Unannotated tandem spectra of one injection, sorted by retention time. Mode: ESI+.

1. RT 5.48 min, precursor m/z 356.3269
very strong, > 50 %: m/z 338.2844 / 339.3159
strong, 20–50 %: m/z 297.0636 / 311.3754 / 313.0567 / 318.2539 / 320.1055
medium, 5–20 %: m/z 227.2610 / 269.1398 / 270.1049 / 296.0159 / 299.0116 / 300.2430 / 315.1745 / 321.2438 / 331.0476 / 341.0060 / 346.8039

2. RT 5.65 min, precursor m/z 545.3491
very strong, > 50 %: m/z 526.2678 / 527.2939
strong, 20–50 %: m/z 167.9144 / 224.0232 / 266.1687 / 271.0303 / 313.1392 / 355.1957 / 397.2103 / 445.3758 / 460.0747 / 485.5215 / 487.0231 / 487.7054 / 510.3906 / 524.3297
medium, 5–20 %: m/z 344.3282 / 528.4546

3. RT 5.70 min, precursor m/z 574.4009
very strong, > 50 %: m/z 556.3925
strong, 20–50 %: m/z 557.4080
medium, 5–20 %: m/z 455.1596 / 487.3536 / 488.3170 / 555.4252
weak, ≤ 5 %: m/z 291.1610 / 354.2770 / 416.1739 / 441.0913 / 446.9757 / 473.2118 / 485.1385 / 508.5777 / 514.3292 / 515.3564 / 531.4086 / 542.1913

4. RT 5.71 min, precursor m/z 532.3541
very strong, > 50 %: m/z 375.1722 / 431.2347
strong, 20–50 %: m/z 487.2972
medium, 5–20 %: m/z 532.3552
weak, ≤ 5 %: m/z 319.1096

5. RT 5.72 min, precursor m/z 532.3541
very strong, > 50 %: m/z 487.2375
strong, 20–50 %: m/z 431.2066
weak, ≤ 5 %: m/z 375.1380 / 487.9980

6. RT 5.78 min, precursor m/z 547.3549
very strong, > 50 %: m/z 529.4528 / 530.3610 / 538.3107
strong, 20–50 %: m/z 487.3527 / 528.7619 / 539.0074
medium, 5–20 %: m/z 371.1165 / 462.1325 / 474.8352 / 488.3456 / 489.3867 / 503.1917 / 511.2356
weak, ≤ 5 %: m/z 235.1459 / 480.8848 / 484.5909 / 486.7409 / 503.8326

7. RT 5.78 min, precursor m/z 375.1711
very strong, > 50 %: m/z 263.0471 / 319.1096 / 375.1725
weak, ≤ 5 %: m/z 264.0506 / 320.1137

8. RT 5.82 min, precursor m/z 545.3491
very strong, > 50 %: m/z 526.4439
strong, 20–50 %: m/z 185.0690 / 485.3015 / 527.2810 / 529.1334
medium, 5–20 %: m/z 227.0945 / 345.1955 / 369.2724 / 411.3508 / 471.2125 / 486.1817 / 492.2497 / 528.1977
weak, ≤ 5 %: m/z 419.0587 / 448.3796 / 502.8359 / 509.5546 / 525.3011

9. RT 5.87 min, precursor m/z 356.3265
very strong, > 50 %: m/z 338.2797
strong, 20–50 %: m/z 255.0978 / 269.2391 / 296.2931 / 318.3046 / 339.3991
medium, 5–20 %: m/z 200.0743 / 209.1747 / 225.0299 / 227.1385 / 256.1369 / 264.2718 / 266.2950 / 272.2481 / 297.0198 / 298.1773 / 314.3791 / 322.2134

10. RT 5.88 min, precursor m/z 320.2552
very strong, > 50 %: m/z 263.0308
strong, 20–50 %: m/z 264.0240
weak, ≤ 5 %: m/z 302.2280

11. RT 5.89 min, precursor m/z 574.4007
very strong, > 50 %: m/z 556.3368
strong, 20–50 %: m/z 455.2473 / 487.3270 / 488.3225 / 514.3420 / 555.3344 / 557.2988
medium, 5–20 %: m/z 276.8917 / 320.3620 / 361.4412 / 425.1576 / 460.4350 / 473.1992 / 515.3360 / 529.3378 / 538.2544 / 565.1395 / 565.7785

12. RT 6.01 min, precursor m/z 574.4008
very strong, > 50 %: m/z 455.2337 / 487.2544 / 488.2376 / 556.3828
strong, 20–50 %: m/z 481.0368 / 514.0568 / 514.9406 / 555.3915 / 557.3699
medium, 5–20 %: m/z 133.0856 / 257.0087 / 431.3327 / 466.4532 / 473.3441 / 488.9387 / 537.5488 / 538.4631 / 565.2134

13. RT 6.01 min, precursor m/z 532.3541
very strong, > 50 %: m/z 375.1720 / 431.2344
strong, 20–50 %: m/z 487.2970
weak, ≤ 5 %: m/z 319.1095 / 532.3547

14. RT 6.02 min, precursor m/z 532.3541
very strong, > 50 %: m/z 487.2595
strong, 20–50 %: m/z 431.2095
weak, ≤ 5 %: m/z 375.1397 / 487.9577

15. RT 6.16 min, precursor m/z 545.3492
very strong, > 50 %: m/z 184.0733
medium, 5–20 %: m/z 104.1069 / 185.0770 / 227.0846 / 334.8948 / 345.1379 / 483.1884 / 484.1907
weak, ≤ 5 %: m/z 162.9168 / 165.7964 / 167.9783 / 193.8296 / 267.8002 / 323.0360 / 366.6699 / 374.9531 / 429.7511 / 523.7141

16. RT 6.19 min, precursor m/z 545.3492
very strong, > 50 %: m/z 184.0233 / 526.3305 / 527.3196
strong, 20–50 %: m/z 483.2102 / 484.2072
medium, 5–20 %: m/z 185.1080 / 250.1295 / 318.2746 / 425.2211 / 460.0661 / 462.9610 / 485.2269 / 486.3645 / 487.3596 / 489.2035 / 501.1217 / 509.3199 / 528.1795

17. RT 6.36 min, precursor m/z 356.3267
very strong, > 50 %: m/z 320.2408 / 339.2698
strong, 20–50 %: m/z 338.2924
medium, 5–20 %: m/z 116.0815 / 227.2026 / 254.9559 / 265.2700 / 267.9577 / 281.2486 / 295.3059 / 296.0812 / 298.3101 / 300.1823 / 309.2925 / 313.0612 / 314.9767 / 321.1406 / 337.3266

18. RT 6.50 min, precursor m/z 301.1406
very strong, > 50 %: m/z 283.2350
strong, 20–50 %: m/z 245.1358 / 265.3098
medium, 5–20 %: m/z 240.1775 / 241.1540 / 243.0480 / 247.2906 / 255.2550 / 257.1557 / 259.2359 / 264.1436
weak, ≤ 5 %: m/z 215.1558

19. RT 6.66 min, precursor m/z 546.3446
very strong, > 50 %: m/z 184.0734
strong, 20–50 %: m/z 104.1068 / 185.0770
medium, 5–20 %: m/z 105.1101 / 186.0776 / 527.3329 / 528.3347 / 546.3455
weak, ≤ 5 %: m/z 124.9998 / 181.0261 / 258.1102

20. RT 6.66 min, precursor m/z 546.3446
very strong, > 50 %: m/z 527.3988
strong, 20–50 %: m/z 184.1190
medium, 5–20 %: m/z 185.0844 / 528.2816

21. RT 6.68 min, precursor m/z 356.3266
very strong, > 50 %: m/z 320.2015 / 338.1188
strong, 20–50 %: m/z 339.0234
medium, 5–20 %: m/z 118.0657 / 204.0882 / 263.2187 / 264.1456 / 281.2477 / 282.2600 / 296.1451 / 300.2287 / 301.0992 / 310.2570 / 311.3201 / 321.2978 / 328.2908
weak, ≤ 5 %: m/z 230.1956 / 255.2377

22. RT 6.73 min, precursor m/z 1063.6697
very strong, > 50 %: m/z 520.3250 / 544.3325
strong, 20–50 %: m/z 623.4451 / 647.4246
medium, 5–20 %: m/z 502.3301 / 526.3115 / 534.3572 / 542.3351 / 543.5829 / 558.3463
weak, ≤ 5 %: m/z 483.2806 / 484.2402 / 485.3130 / 622.8396 / 1004.6132 / 1045.7129

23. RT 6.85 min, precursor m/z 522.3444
very strong, > 50 %: m/z 184.0734
strong, 20–50 %: m/z 104.1068 / 185.0770 / 186.0777
medium, 5–20 %: m/z 105.1101 / 504.3347 / 522.3447
weak, ≤ 5 %: m/z 124.9999 / 337.2758 / 338.2770 / 339.2795 / 503.3338

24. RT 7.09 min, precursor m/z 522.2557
very strong, > 50 %: m/z 184.0734 / 461.2040 / 522.2557
strong, 20–50 %: m/z 104.1068 / 185.0770
medium, 5–20 %: m/z 105.1102 / 167.9799 / 186.0778 / 503.3318 / 503.5015 / 504.3326
weak, ≤ 5 %: m/z 146.9818 / 148.9878 / 437.1996 / 457.4023 / 458.4029 / 462.2610 / 463.2602

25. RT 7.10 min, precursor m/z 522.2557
very strong, > 50 %: m/z 461.1902 / 503.3813 / 504.3524
strong, 20–50 %: m/z 184.0465
medium, 5–20 %: m/z 185.1384 / 462.2531 / 463.2858 / 485.3622 / 486.4975
weak, ≤ 5 %: m/z 186.0945 / 437.2392 / 457.4524 / 467.3826 / 468.4055 / 491.7843 / 502.3322 / 505.3096 / 513.4501

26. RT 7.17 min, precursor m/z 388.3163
very strong, > 50 %: m/z 370.6627 / 371.3151
strong, 20–50 %: m/z 369.7367
medium, 5–20 %: m/z 158.0915 / 192.2091 / 201.0508 / 232.0325 / 246.2420 / 255.1458 / 269.3365 / 276.1080 / 289.2089 / 299.1666 / 305.9954 / 323.3623 / 332.9821 / 346.3378 / 347.1098

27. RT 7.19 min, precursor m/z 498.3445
very strong, > 50 %: m/z 184.0514 / 479.3665
strong, 20–50 %: m/z 185.0666 / 480.3626
medium, 5–20 %: m/z 186.0634
weak, ≤ 5 %: m/z 104.0857 / 125.0283

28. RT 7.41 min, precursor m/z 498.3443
very strong, > 50 %: m/z 479.3702
strong, 20–50 %: m/z 184.1557
medium, 5–20 %: m/z 185.0703 / 480.1886
weak, ≤ 5 %: m/z 186.0884

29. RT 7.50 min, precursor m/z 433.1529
very strong, > 50 %: m/z 377.0767
strong, 20–50 %: m/z 279.0594 / 320.9906 / 335.1226
medium, 5–20 %: m/z 215.1313 / 223.0062 / 244.9779 / 271.1615
weak, ≤ 5 %: m/z 147.1712 / 159.0815 / 187.1001 / 192.9896 / 205.0786 / 227.0381

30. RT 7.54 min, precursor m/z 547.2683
very strong, > 50 %: m/z 528.3067 / 529.3082
strong, 20–50 %: m/z 184.0164 / 491.0823
medium, 5–20 %: m/z 487.3326 / 530.3231
weak, ≤ 5 %: m/z 185.0580 / 293.1994 / 389.3304 / 403.3322 / 433.3246 / 488.2172 / 489.4591 / 511.4619

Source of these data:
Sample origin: Homo sapiens
Method: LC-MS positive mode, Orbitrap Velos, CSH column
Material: plasma
Extract: modified Folch chloroform/methanol
Study: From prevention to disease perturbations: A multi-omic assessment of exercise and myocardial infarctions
